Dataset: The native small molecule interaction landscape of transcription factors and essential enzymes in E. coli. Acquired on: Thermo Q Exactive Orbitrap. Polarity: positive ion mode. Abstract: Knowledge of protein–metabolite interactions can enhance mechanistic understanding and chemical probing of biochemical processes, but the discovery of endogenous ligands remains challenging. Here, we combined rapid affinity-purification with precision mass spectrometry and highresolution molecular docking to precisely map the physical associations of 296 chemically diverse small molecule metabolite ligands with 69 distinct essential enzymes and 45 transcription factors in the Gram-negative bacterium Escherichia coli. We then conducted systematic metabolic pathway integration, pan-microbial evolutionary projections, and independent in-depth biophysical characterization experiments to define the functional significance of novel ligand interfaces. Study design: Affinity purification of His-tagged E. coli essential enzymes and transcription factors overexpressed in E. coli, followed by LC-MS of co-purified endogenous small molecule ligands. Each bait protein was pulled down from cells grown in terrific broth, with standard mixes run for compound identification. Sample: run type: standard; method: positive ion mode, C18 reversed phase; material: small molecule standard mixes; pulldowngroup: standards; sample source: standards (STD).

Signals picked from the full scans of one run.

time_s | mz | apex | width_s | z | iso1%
286 | 269.248 | 1.7e5 | 8 | 1 | 17
286 | 291.231 | 5.2e4 | 18 | - | -
286 | 335.166 | 4.9e4 | 12 | - | -
286 | 271.123 | 4.4e4 | 6 | - | -
286 | 417.140 | 4.3e4 | 9 | - | -
286 | 289.154 | 2.8e4 | 6 | - | -
286 | 377.268 | 2.3e4 | 25 | - | -
286 | 178.123 | 1.9e4 | 19 | - | -
287 | 372.233 | 1.7e5 | 12 | 1 | 33
287 | 285.139 | 1.6e5 | 7 | - | -
287 | 267.172 | 7.0e4 | 7 | - | -
287 | 207.175 | 5.1e4 | 53 | - | -
288 | 221.154 | 1.0e5 | 9 | - | -
288 | 310.201 | 8.8e4 | 6 | - | -
288 | 223.097 | 7.2e4 | 9 | - | -
288 | 261.221 | 4.6e4 | 22 | - | -
288 | 357.147 | 2.0e4 | 7 | - | -
288 | 261.185 | 1.9e4 | 4 | - | -
288 | 251.092 | 1.9e4 | 19 | - | -
288 | 333.243 | 1.7e4 | 7 | - | -
289 | 335.126 | 1.7e5 | 5 | - | -
289 | 313.143 | 1.4e5 | 5 | - | -
289 | 213.147 | 2.1e4 | 14 | - | -
290 | 181.050 | 1.4e5 | 6 | - | -
290 | 579.294 | 6.4e4 | 4 | - | -
290 | 324.217 | 5.7e4 | 5 | - | -
290 | 406.108 | 5.3e4 | 6 | - | -
290 | 420.087 | 4.1e4 | 6 | - | -
290 | 180.102 | 1.8e4 | 16 | - | -
292 | 163.039 | 2.1e5 | 8 | - | -
292 | 191.086 | 2.0e5 | 6 | - | -
292 | 150.027 | 1.6e5 | 6 | - | -
292 | 315.196 | 1.3e5 | 6 | - | -
292 | 363.112 | 4.9e4 | 5 | - | -
292 | 239.095 | 4.3e4 | 5 | - | -
292 | 303.232 | 2.4e4 | 26 | - | -
292 | 352.283 | 2.3e4 | 9 | - | -
293 | 304.300 | 2.0e5 | 11 | 1 | 29
293 | 233.154 | 1.4e5 | 6 | - | -
293 | 383.204 | 7.6e4 | 5 | - | -
293 | 373.016 | 4.4e4 | 4 | - | -
293 | 361.222 | 4.2e4 | 4 | - | -
293 | 365.231 | 3.6e4 | 72 | - | -
293 | 381.263 | 2.8e4 | 50 | - | -
293 | 209.078 | 2.0e4 | 9 | - | -
294 | 293.209 | 2.5e5 | 9 | 1 | 15
294 | 285.242 | 2.1e5 | 9 | 1 | 15
294 | 296.259 | 2.0e5 | 16 | - | -
294 | 271.227 | 1.8e5 | 9 | 1 | 18
294 | 567.157 | 1.4e5 | 4 | - | -
294 | 222.175 | 1.2e5 | 4 | - | -
294 | 228.269 | 7.8e4 | 22 | - | -
294 | 318.241 | 7.3e4 | 12 | - | -
294 | 173.962 | 7.0e4 | 6 | - | -
294 | 301.237 | 5.9e4 | 5 | - | -
294 | 225.221 | 5.9e4 | 10 | - | -
294 | 272.083 | 5.8e4 | 4 | - | -
294 | 320.256 | 5.1e4 | 13 | - | -
294 | 315.253 | 5.1e4 | 8 | - | -
294 | 336.252 | 4.5e4 | 10 | - | -
294 | 351.091 | 2.6e4 | 20 | - | -
294 | 393.262 | 2.5e4 | 46 | - | -
294 | 312.290 | 2.0e4 | 9 | - | -
294 | 325.163 | 1.9e4 | 18 | - | -
294 | 371.228 | 1.9e4 | 14 | - | -
294 | 327.078 | 1.8e4 | 9 | - | -
294 | 311.147 | 1.7e4 | 9 | - | -
295 | 280.264 | 2.1e5 | 15 | 1 | 20
295 | 394.256 | 9.1e4 | 5 | 1 | 34
295 | 353.251 | 4.4e4 | 66 | - | -
295 | 177.164 | 3.8e4 | 63 | - | -
295 | 163.061 | 3.4e4 | 4 | - | -
295 | 326.269 | 2.8e4 | 9 | - | -
295 | 233.190 | 2.7e4 | 87 | - | -
295 | 379.284 | 2.2e4 | 16 | - | -
295 | 261.149 | 2.1e4 | 8 | - | -
295 | 363.252 | 2.1e4 | 19 | - | -
295 | 335.240 | 2.0e4 | 32 | - | -
295 | 357.264 | 2.0e4 | 7 | - | -
295 | 245.078 | 1.8e4 | 10 | - | -
295 | 241.199 | 1.8e4 | 19 | - | -
295 | 345.299 | 1.7e4 | 12 | - | -
296 | 219.175 | 1.4e5 | 9 | - | -
296 | 343.019 | 1.2e5 | 5 | - | -
296 | 395.241 | 1.1e5 | 5 | - | -
296 | 372.275 | 1.0e5 | 9 | - | -
296 | 411.094 | 9.2e4 | 5 | - | -
296 | 380.071 | 8.1e4 | 5 | - | -
296 | 351.052 | 7.9e4 | 4 | - | -
296 | 281.051 | 7.5e4 | 6 | - | -
296 | 253.122 | 6.4e4 | 4 | - | -
296 | 300.061 | 5.7e4 | 8 | - | -
296 | 321.098 | 5.5e4 | 5 | - | -
296 | 357.043 | 5.4e4 | 4 | - | -
296 | 259.131 | 5.3e4 | 5 | - | -
296 | 313.078 | 4.8e4 | 8 | - | -
296 | 373.259 | 4.5e4 | 4 | - | -
296 | 301.059 | 4.3e4 | 10 | - | -
296 | 241.038 | 3.9e4 | 9 | - | -
296 | 298.082 | 3.7e4 | 7 | - | -
